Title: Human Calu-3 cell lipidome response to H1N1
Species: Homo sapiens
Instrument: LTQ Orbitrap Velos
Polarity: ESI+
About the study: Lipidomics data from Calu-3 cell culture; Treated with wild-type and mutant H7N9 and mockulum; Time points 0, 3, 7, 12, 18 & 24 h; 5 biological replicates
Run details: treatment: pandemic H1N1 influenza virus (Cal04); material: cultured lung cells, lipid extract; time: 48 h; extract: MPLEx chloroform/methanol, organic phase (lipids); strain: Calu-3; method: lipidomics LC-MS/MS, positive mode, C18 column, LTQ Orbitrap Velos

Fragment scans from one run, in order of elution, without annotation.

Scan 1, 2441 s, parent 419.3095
```text
> 85.0968 7
> 127.0500 48
> 148.9554 12
> 275.0705 100
> 289.0747 4
> 293.1696 28
```

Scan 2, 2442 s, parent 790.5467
```text
> 184.1089 10
> 433.4301 18
> 506.4250 9
> 560.2175 9
> 562.5532 8
> 591.5908 25
> 605.6697 100
> 628.8889 7
> 647.4761 10
> 649.6050 18
> 705.4325 9
> 731.6355 32
> 747.4746 9
> 772.8761 27
```

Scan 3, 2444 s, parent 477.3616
```text
> 361.2775 11
> 365.3471 10
> 391.9578 17
> 415.9298 16
> 417.2378 32
> 418.4442 21
> 432.8741 16
> 434.2998 10
> 435.3873 11
> 445.3651 12
> 459.2538 90
> 460.2842 100
> 461.7815 19
> 469.0421 19
```

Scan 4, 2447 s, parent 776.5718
```text
> 184.0064 100
> 185.0081 11
> 352.1567 9
> 485.3498 7
> 494.1917 7
> 591.6334 17
> 614.8806 8
> 635.2863 6
> 642.9534 7
> 689.5563 12
> 716.6661 7
> 733.6876 11
> 758.8098 92
> 759.5616 14
```

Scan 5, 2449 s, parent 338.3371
```text
> 240.2587 6
> 268.3213 8
> 278.1439 4
> 303.2856 37
> 320.2507 9
> 321.3105 100
```

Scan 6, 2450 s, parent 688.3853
```text
> 184.0272 12
> 431.2487 22
> 433.1704 21
> 503.3584 34
> 576.3487 14
> 595.1981 11
> 628.4070 19
> 629.3697 11
> 632.3641 100
> 653.2665 24
> 654.9597 11
> 670.3893 44
> 671.5119 41
> 679.4020 11
```

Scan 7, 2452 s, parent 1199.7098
```text
> 335.9076 6
> 337.1430 3
> 765.6208 5
> 865.2755 4
> 884.5958 6
> 885.7170 14
> 886.6383 23
> 1093.8834 5
> 1113.4886 4
> 1140.3629 3
> 1181.7241 100
```

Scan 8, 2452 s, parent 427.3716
```text
> 101.0582 71
> 111.0424 100
> 129.0527 64
> 147.0630 6
> 164.9160 4
> 228.9962 4
> 265.0688 3
> 269.2054 5
> 353.1825 4
> 409.3200 3
```

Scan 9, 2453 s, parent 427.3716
```text
> 129.0393 11
> 269.1208 100
> 287.1307 25
> 409.2226 11
> 410.2878 5
```

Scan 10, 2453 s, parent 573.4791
```text
> 91.0528 12
> 93.0686 36
> 95.0842 100
> 97.0998 26
> 105.0682 11
> 107.0839 27
> 109.0996 52
> 119.0835 14
> 121.0993 55
> 123.1148 33
> 135.1147 44
> 137.1304 16
> 149.1300 22
> 237.2166 12
```

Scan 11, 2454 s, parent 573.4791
```text
> 149.1788 33
> 237.2805 71
> 245.2155 20
> 263.3286 74
> 311.2856 25
> 319.2519 100
> 468.4166 31
> 499.5236 40
> 513.3795 24
> 514.1838 28
> 515.2639 29
> 555.4167 58
> 556.4019 59
> 564.5813 23
```

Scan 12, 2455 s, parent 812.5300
```text
> 184.1135 17
> 208.0282 51
> 528.2363 16
> 605.6997 100
> 627.6308 67
> 714.6572 52
> 725.6644 94
> 727.3383 10
> 753.6210 38
> 756.4716 25
> 793.9185 10
> 794.7401 49
> 796.4424 12
> 812.5256 97
```
